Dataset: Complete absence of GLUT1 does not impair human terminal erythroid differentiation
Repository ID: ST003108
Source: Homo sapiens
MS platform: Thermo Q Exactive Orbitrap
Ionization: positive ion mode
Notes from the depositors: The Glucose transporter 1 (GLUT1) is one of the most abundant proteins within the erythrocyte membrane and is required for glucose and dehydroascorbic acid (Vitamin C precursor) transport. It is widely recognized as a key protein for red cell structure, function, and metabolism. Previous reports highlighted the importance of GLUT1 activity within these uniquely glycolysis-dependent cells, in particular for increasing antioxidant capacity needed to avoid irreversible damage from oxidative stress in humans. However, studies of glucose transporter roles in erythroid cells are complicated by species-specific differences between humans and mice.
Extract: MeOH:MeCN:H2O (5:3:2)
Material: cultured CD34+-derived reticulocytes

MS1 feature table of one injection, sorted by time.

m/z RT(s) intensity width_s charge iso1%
110.0516 239 4.8e4 4 - -
372.7347 239 4.6e4 2 - -
160.9644 239 9.8e4 16 - -
247.8629 239 9.3e4 7 - -
135.9700 239 7.4e4 15 - -
466.7228 239 5.8e4 6 - -
140.9812 239 5.8e4 10 - -
88.0107 239 5.7e4 3 - -
355.8757 239 4.8e4 8 - -
71.9302 239 3.6e4 3 - -
92.0069 240 2.3e5 11 - -
98.9726 240 9.9e4 12 - -
80.9962 240 7.4e4 3 - -
74.0333 240 4.6e4 2 - -
148.0966 240 3.7e4 8 - -
115.9680 240 2.4e5 13 - -
272.9018 240 2.2e5 14 - -
204.9408 240 1.9e5 8 - -
129.9791 240 1.7e5 14 - -
123.9645 240 1.5e5 14 - -
193.9889 240 1.2e5 8 - -
162.4717 240 1.2e5 5 - -
96.0114 240 7.6e4 7 - -
102.0134 240 7.1e4 12 - -
110.9643 240 7.0e4 8 - -
168.9985 240 6.9e4 4 - -
213.9460 240 6.8e4 2 - -
120.9652 240 5.0e4 12 - -
413.2656 240 4.4e4 4 - -
129.9515 240 3.8e4 20 - -
156.9747 240 3.3e4 4 - -
117.0282 240 2.5e5 3 - -
157.9739 240 1.7e5 13 - -
151.9374 240 1.4e5 18 - -
161.9695 240 1.3e5 14 - -
152.4891 240 9.9e4 4 - -
101.0121 240 9.2e4 10 - -
244.9071 240 8.4e4 7 - -
109.9697 240 8.4e4 20 - -
132.9750 240 7.5e4 9 - -
180.0216 240 5.5e4 5 - -
124.9676 240 5.3e4 10 - -
125.9566 240 5.2e4 6 - -
234.3898 240 4.7e4 3 - -
145.0351 240 4.2e4 12 - -
331.9144 241 1.5e5 9 - -
366.7975 241 9.8e4 13 - -
124.9777 241 9.6e4 10 - -
165.9942 241 9.4e4 10 - -
121.9569 241 5.3e4 7 - -
118.9429 241 4.9e4 10 - -
131.0219 241 4.9e4 3 - -
239.1058 241 3.7e4 3 - -
119.0139 241 2.8e5 24 - -
245.8654 241 5.3e4 3 - -
137.9641 242 2.8e5 28 - -
286.8910 242 2.4e5 9 - -
78.5000 242 1.9e5 15 - -
119.9572 242 1.8e5 10 - -
301.9041 242 1.5e5 9 - -
145.9854 242 1.3e5 13 - -
190.9434 242 1.1e5 5 - -
152.9624 242 9.8e4 10 - -
109.9620 242 9.7e4 12 - -
85.9462 242 9.4e4 11 - -
110.9410 242 9.2e4 20 - -
170.9850 242 8.7e4 9 - -
171.9592 242 7.4e4 4 - -
173.9847 242 6.6e4 9 - -
225.8891 242 6.4e4 9 - -
179.9907 242 6.3e4 6 - -
115.5224 242 5.1e4 2 - -
267.9008 242 5.1e4 10 - -
109.9894 242 5.1e4 4 - -
260.8777 242 5.0e4 8 - -
283.9103 242 4.7e4 2 - -
106.9923 242 4.2e4 4 - -
332.9104 242 4.0e4 4 - -
96.9724 242 5.7e4 9 - -
66.4917 242 5.3e4 3 - -
130.9330 242 4.9e4 8 - -
67.9358 242 5.3e4 8 - -
217.8599 242 4.8e4 4 - -
127.4573 243 7.5e4 9 - -
142.9496 243 4.0e4 8 - -
271.8941 243 4.2e4 8 - -
143.0395 243 1.7e5 19 - -
172.9906 243 7.4e4 15 - -
133.9599 243 7.1e4 13 - -
125.4717 243 5.5e4 3 - -
243.8993 243 5.1e4 4 - -
74.0330 243 4.9e4 5 - -
194.1175 243 4.4e4 3 - -
138.9720 243 4.1e4 7 - -
267.8310 243 3.4e4 5 - -
166.4750 243 3.2e4 4 - -
127.9722 244 1.9e5 12 - -
77.5011 244 1.2e5 12 - -
87.5063 244 9.3e4 13 - -
116.9765 244 3.9e4 6 - -
